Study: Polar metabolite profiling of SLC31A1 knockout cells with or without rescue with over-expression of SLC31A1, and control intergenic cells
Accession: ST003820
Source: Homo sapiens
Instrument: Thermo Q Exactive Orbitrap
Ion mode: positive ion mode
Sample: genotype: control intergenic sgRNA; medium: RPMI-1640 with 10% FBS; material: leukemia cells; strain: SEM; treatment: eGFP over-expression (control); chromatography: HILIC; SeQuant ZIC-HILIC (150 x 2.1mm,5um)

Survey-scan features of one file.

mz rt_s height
157.097 516 1.2e6
199.119 516 1.1e6
210.099 516 1.1e6
212.114 516 1.1e6
188.103 516 1.1e6
135.066 516 1.1e6
177.077 516 1.1e6
150.066 516 1.1e6
153.066 516 1.0e6
147.076 516 1.0e6
221.114 516 1.0e6
248.114 516 1.0e6
222.098 516 1.0e6
180.077 516 1.0e6
227.114 516 9.9e5
262.130 516 9.9e5
141.102 516 9.9e5
229.119 516 9.9e5
212.103 516 9.7e5
235.119 516 9.7e5
219.124 516 9.7e5
207.088 516 9.6e5
173.103 516 9.4e5
187.098 516 9.4e5
244.119 516 9.2e5
194.092 516 9.2e5
226.130 516 9.1e5
225.134 516 9.1e5
162.102 516 9.0e5
261.146 516 9.0e5
239.114 516 9.0e5
225.098 516 8.8e5
203.093 516 8.8e5
198.098 516 8.4e5
117.139 516 8.4e5
100.112 516 8.3e5
152.093 516 8.3e5
139.061 516 8.2e5
251.125 516 8.1e5
216.098 516 8.1e5
181.072 516 8.1e5
294.054 516 8.1e5
169.097 516 8.1e5
130.061 516 8.0e5
234.098 516 8.0e5
227.103 516 7.9e5
214.118 516 7.8e5
270.054 516 7.8e5
228.098 516 7.7e5
198.124 516 7.6e5
277.141 516 7.6e5
275.125 516 7.6e5
241.129 516 7.5e5
252.109 516 7.4e5
201.098 516 7.4e5
179.129 516 7.2e5
185.092 516 7.2e5
160.108 516 7.1e5
86.096 516 7.1e5
353.026 516 6.9e5
183.076 516 6.9e5
148.097 516 6.8e5
115.050 516 6.8e5
214.082 516 6.7e5
215.103 516 6.7e5
263.125 516 6.7e5
266.125 516 6.7e5
230.114 516 6.6e5
169.072 516 6.4e5
210.088 516 6.1e5
260.124 516 6.1e5
194.085 516 6.0e5
105.066 516 6.0e5
143.093 516 5.9e5
160.072 516 5.9e5
187.119 516 5.8e5
145.061 516 5.7e5
261.108 516 5.7e5
199.083 516 5.7e5
237.109 516 5.5e5
118.061 516 5.5e5
127.061 516 5.5e5
134.081 516 5.4e5
240.109 516 5.4e5
202.119 516 5.3e5
100.039 516 5.2e5
257.114 516 5.1e5
144.065 516 4.8e5
91.050 516 4.7e5
232.093 516 4.7e5
237.098 516 4.6e5
211.082 516 4.5e5
159.088 516 4.4e5
242.114 516 4.3e5
96.056 516 4.3e5
291.119 516 4.0e5
216.087 516 4.0e5
162.066 516 3.9e5
264.109 516 3.8e5
196.083 516 3.8e5
204.044 517 2.3e6
192.087 517 1.9e6
201.087 517 1.7e6
245.077 517 1.5e6
148.050 517 1.3e6
175.071 517 1.3e6
172.060 517 1.1e6
234.077 517 9.5e5
246.108 517 9.4e5
158.165 517 9.3e5
191.102 517 8.9e5
162.076 517 8.9e5
171.040 517 8.6e5
146.081 517 8.5e5
172.072 517 8.4e5
247.092 517 7.4e5
401.214 517 7.0e5
133.061 517 6.9e5
187.108 517 6.5e5
272.088 517 5.0e5
232.082 517 4.4e5
366.976 517 4.4e5
195.076 517 4.4e5
226.180 517 4.3e5
322.107 517 4.3e5
202.082 517 3.9e5
284.197 517 3.8e5
286.103 517 3.7e5
261.072 517 3.7e5
228.196 519 1.4e6
375.199 519 5.7e5
174.076 519 5.3e5
179.081 519 3.9e5
227.048 519 3.8e5
148.060 520 1.4e6
154.061 520 1.1e6
239.139 522 2.2e6
208.081 522 2.1e6
258.045 522 1.6e6
214.091 522 1.5e6
238.092 522 1.2e6
324.028 522 1.0e6
231.098 522 8.8e5
118.050 522 8.1e5
263.087 522 6.5e5
336.022 522 5.7e5
246.061 522 5.7e5
244.092 522 4.8e5
314.085 522 4.6e5
218.066 522 4.2e5
146.045 522 4.0e5
191.066 522 4.0e5
274.092 524 2.5e6
440.943 524 1.3e6
338.342 524 1.1e6
236.076 524 1.1e6
302.071 524 1.0e6
220.082 524 6.8e5
241.028 524 5.5e5
74.060 527 2.5e6
414.006 527 6.4e5
176.055 527 4.2e5
144.982 528 3.2e6
161.056 528 2.5e6
342.044 528 9.7e5
164.055 528 8.8e5
518.039 528 7.7e5
159.040 528 4.5e5
260.088 528 4.4e5
389.056 528 4.0e5
332.147 528 3.9e5
338.050 530 2.4e6
340.047 530 2.0e6
715.064 530 1.9e6
310.113 530 1.7e6
390.060 530 1.6e6
446.054 530 1.6e6
194.066 530 1.4e6
146.980 530 1.3e6
336.053 530 1.3e6
285.047 530 1.2e6
709.073 530 1.0e6
177.043 530 1.0e6
292.103 530 9.7e5
717.061 530 9.2e5
179.040 530 8.8e5
391.053 530 7.3e5
316.057 530 6.5e5
713.067 532 2.4e6
711.070 532 2.1e6
499.057 532 1.5e6
444.056 532 1.3e6
501.054 532 1.2e6
497.060 532 1.2e6
287.043 532 7.2e5
283.050 532 7.1e5
393.050 532 7.0e5
495.063 532 4.4e5
107.065 533 2.1e6
78.067 533 2.0e6
82.945 533 1.4e6
164.029 533 1.3e6
258.002 533 1.3e6
276.119 533 8.8e5
84.044 533 7.2e5
132.106 533 5.5e5
395.048 533 4.5e5
397.154 535 2.4e6
257.996 535 2.4e6
446.159 535 2.3e6
258.088 535 1.9e6
164.091 535 1.8e6
439.065 535 1.8e6
448.049 535 1.8e6
305.084 535 1.8e6
261.605 535 1.6e6
422.050 535 1.6e6
135.095 535 1.5e6
129.138 535 1.5e6
388.080 535 1.4e6
172.133 535 1.4e6
344.073 535 1.4e6
133.062 535 1.3e6
385.154 535 1.3e6
414.064 535 1.1e6
335.091 535 1.1e6
157.074 535 9.1e5
269.094 535 8.7e5
196.064 535 8.2e5
387.084 535 7.7e5
117.076 535 7.1e5
145.133 535 6.2e5
197.056 535 4.8e5
117.082 535 4.2e5
104.103 536 1.1e6
399.032 536 9.3e5
318.077 536 6.7e5
240.099 536 6.3e5
182.033 536 4.3e5
101.017 536 4.2e5
290.134 536 3.9e5
258.092 538 3.2e6
258.132 538 2.5e6
515.213 538 2.0e6
251.124 538 1.9e6
114.066 538 1.8e6
296.066 538 1.5e6
98.984 538 1.0e6
86.096 538 9.6e5
431.147 538 9.5e5
389.179 538 9.5e5
676.064 538 7.9e5
120.102 538 7.7e5
270.110 538 5.7e5
186.160 538 5.1e5
217.129 538 5.1e5
71.073 538 4.8e5
218.113 538 4.7e5
242.078 538 4.2e5
384.066 538 3.8e5
256.094 539 1.8e6
132.072 539 1.4e6
144.048 539 9.6e5
105.104 539 8.6e5
230.186 539 6.9e5
115.123 539 6.9e5
133.105 539 6.7e5
612.171 539 5.5e5
357.064 539 4.7e5
405.210 541 1.1e6
172.116 541 4.0e5
94.062 543 3.0e6
377.050 543 2.2e6
211.019 543 2.2e6
687.147 543 4.7e5
709.129 543 4.2e5
335.082 546 2.7e6
371.042 546 2.3e6
108.056 546 8.5e5
141.999 546 8.0e5
358.072 546 6.8e5
149.023 546 6.4e5
116.063 546 6.4e5
293.010 546 5.1e5
119.045 546 4.3e5
155.045 547 2.8e6
128.118 547 1.9e6
130.097 547 1.3e6
345.077 547 1.1e6
188.103 547 1.0e6
150.103 547 7.8e5
185.963 547 4.8e5
377.203 547 4.6e5
141.139 547 4.0e5
323.095 549 2.0e6
248.035 549 1.6e6
309.065 551 1.2e6
153.113 552 1.8e6
192.040 552 9.7e5
176.105 552 5.3e5
180.124 552 3.8e5
286.066 552 3.7e5
130.044 554 1.3e6
339.108 554 7.9e5
140.082 555 3.2e6
137.082 555 3.1e6
348.070 555 3.1e6
151.098 555 2.4e6
117.066 555 1.8e6
102.066 555 1.8e6
72.081 555 1.7e6
155.093 555 1.7e6
125.082 555 1.7e6
136.087 555 1.6e6
128.082 555 1.5e6
139.098 555 1.2e6
163.098 555 1.2e6
169.108 555 1.0e6
115.087 555 8.9e5
197.103 555 8.7e5
167.154 555 8.6e5
142.097 555 8.5e5
178.109 555 8.4e5
194.104 555 8.0e5
142.061 555 7.5e5
153.077 555 7.4e5
75.055 555 7.4e5
175.098 555 7.2e5
141.077 555 7.2e5
165.077 555 7.1e5
164.082 555 7.1e5
229.118 555 7.0e5
191.093 555 6.5e5
208.119 555 6.3e5
295.050 555 6.3e5
205.108 555 5.3e5
195.037 555 5.2e5
206.104 555 4.9e5
100.050 555 4.9e5
200.103 555 4.6e5
174.087 555 4.2e5
232.119 555 4.1e5
135.067 555 4.1e5
178.097 555 3.8e5
199.119 555 3.8e5
183.124 555 3.8e5
160.072 555 3.7e5
132.054 557 2.3e6
191.040 557 2.2e6
147.071 557 2.0e6
123.040 557 1.5e6
179.093 557 1.3e6
255.043 557 1.3e6
235.634 557 1.1e6
151.048 557 1.1e6
158.165 557 1.1e6
130.056 557 1.0e6
686.099 557 1.0e6
666.122 557 8.0e5
147.028 557 7.4e5
130.010 557 7.2e5
147.066 557 6.0e5
542.069 557 5.3e5
137.034 557 4.9e5
220.119 557 4.7e5
147.084 559 1.1e6
185.032 559 8.9e5
130.042 559 6.4e5
130.045 560 2.1e6
147.081 560 1.8e6
130.054 560 1.5e6
130.059 560 4.9e5
130.088 560 4.5e5
147.088 560 4.2e5
148.073 562 2.9e6
102.055 562 1.7e6
332.562 562 1.5e6
190.118 562 4.4e5
102.074 562 4.2e5
73.790 562 4.2e5
523.048 563 1.1e6
251.036 563 6.7e5
773.077 563 6.6e5
225.054 563 5.4e5
167.048 563 5.2e5
102.066 565 1.8e6
148.004 565 1.3e6
398.033 565 1.0e6
123.066 565 9.6e5
116.082 565 9.5e5
197.103 565 8.7e5
420.015 565 8.0e5
185.960 565 6.4e5
316.982 565 5.9e5
502.066 565 5.6e5
217.107 565 5.0e5
99.075 567 4.8e5
113.107 568 2.8e6
116.034 568 2.6e6
97.076 568 2.5e6
